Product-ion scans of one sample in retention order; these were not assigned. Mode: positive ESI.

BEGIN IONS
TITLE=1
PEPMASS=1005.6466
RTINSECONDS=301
236.0599 11
321.2570 6
377.2854 4
395.2977 3
414.3008 7
428.3156 6
464.2807 19
465.2828 9
502.2975 94
503.3011 30
504.2941 9
520.3089 100
521.3084 32
522.3151 8
538.3178 22
539.3235 9
540.3167 4
556.3280 5
END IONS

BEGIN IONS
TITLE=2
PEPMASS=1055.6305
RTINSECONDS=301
201.1658 3
236.0543 7
321.2543 4
464.2827 23
465.2884 4
502.1948 4
502.2970 95
503.2999 26
504.3007 10
520.3085 100
521.3112 36
522.3116 13
523.3066 3
538.3216 33
539.3229 11
556.3281 8
560.2982 5
578.3158 4
END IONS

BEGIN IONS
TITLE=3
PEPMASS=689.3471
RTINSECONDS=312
126.0227 8
161.1325 3
162.0565 40
163.0571 4
189.1662 4
190.0495 26
201.1632 17
208.0612 100
209.0653 12
215.1824 7
243.2095 3
288.1246 3
321.2495 4
339.2649 15
354.1747 4
464.2809 52
465.2842 15
466.2833 4
END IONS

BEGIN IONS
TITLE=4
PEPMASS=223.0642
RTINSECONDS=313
121.0294 14
149.0240 100
150.0259 11
151.0334 2
169.0395 2
190.9951 5
207.0343 7
208.0303 3
209.0137 6
210.0094 3
END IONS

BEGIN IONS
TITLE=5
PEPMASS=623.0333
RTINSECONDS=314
269.9326 5
287.9464 5
289.9434 7
331.9520 11
333.9474 7
351.9582 7
393.9719 22
395.9637 5
413.9758 13
415.9735 13
455.9897 19
457.9828 6
475.9933 21
477.9877 38
540.0064 100
541.0073 10
558.0161 30
623.0314 85
END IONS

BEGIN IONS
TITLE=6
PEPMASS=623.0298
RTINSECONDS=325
287.9473 8
289.9424 7
291.9364 6
292.9251 6
331.9547 11
351.9591 10
353.9580 8
393.9706 23
413.9780 19
415.9708 14
455.9883 20
457.9806 7
475.9917 25
477.9913 43
540.0067 100
541.0118 14
558.0138 31
623.0329 98
END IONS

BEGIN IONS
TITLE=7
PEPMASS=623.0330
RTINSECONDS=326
125.9925 7
289.9410 11
329.9635 7
331.9523 14
351.9623 9
353.9547 9
373.9659 9
393.9708 33
395.9667 7
413.9764 17
415.9704 19
455.9859 23
475.9941 26
477.9892 44
540.0040 100
541.0110 13
558.0115 36
623.0312 93
END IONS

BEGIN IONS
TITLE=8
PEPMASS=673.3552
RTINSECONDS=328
126.0225 18
146.0605 64
174.0151 12
174.0527 42
175.1515 16
192.0644 83
193.0615 14
201.1629 37
208.0676 22
215.1804 25
302.1389 14
321.2603 10
339.2677 34
340.2693 11
356.1827 10
464.2816 100
465.2824 38
580.2912 12
END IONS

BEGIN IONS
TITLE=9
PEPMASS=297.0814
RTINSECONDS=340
207.0309 4
225.0447 29
226.0469 7
227.0290 6
229.0071 4
247.0105 4
248.9810 3
249.9935 2
265.0205 16
266.0207 5
266.9975 51
267.9991 14
268.9956 12
281.0500 12
282.0495 4
283.0300 100
284.0293 20
285.0312 21
END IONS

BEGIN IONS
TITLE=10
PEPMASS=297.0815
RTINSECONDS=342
119.0801 4
199.9965 4
211.1485 4
225.0439 29
226.0457 6
227.0266 10
243.1911 4
247.0164 4
248.9883 7
265.0227 8
266.0207 7
266.9980 29
268.0027 14
268.9976 7
281.0524 13
283.0301 100
284.0279 20
285.0332 12
END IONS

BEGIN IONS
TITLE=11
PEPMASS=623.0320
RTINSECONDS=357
287.9457 6
289.9382 6
291.9373 6
331.9559 11
351.9588 8
393.9686 20
395.9691 6
413.9798 12
415.9712 14
455.9392 7
455.9881 19
457.9785 7
475.9891 19
477.9888 32
540.0055 100
541.0132 10
558.0201 32
623.0315 84
END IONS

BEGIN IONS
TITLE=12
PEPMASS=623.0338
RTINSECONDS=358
269.9374 6
289.9434 8
331.9532 9
351.9613 13
353.9615 7
373.9591 7
393.9721 27
413.9772 17
415.9694 18
455.9872 16
457.9714 8
475.9915 23
477.9871 41
478.9767 8
540.0064 100
541.0075 14
558.0161 35
623.0326 89
END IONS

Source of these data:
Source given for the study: animalia
Instrument: maXis
Preparation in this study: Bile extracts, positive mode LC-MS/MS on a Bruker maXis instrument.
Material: bile
Method: positive mode LC-MS/MS, maXis
Title: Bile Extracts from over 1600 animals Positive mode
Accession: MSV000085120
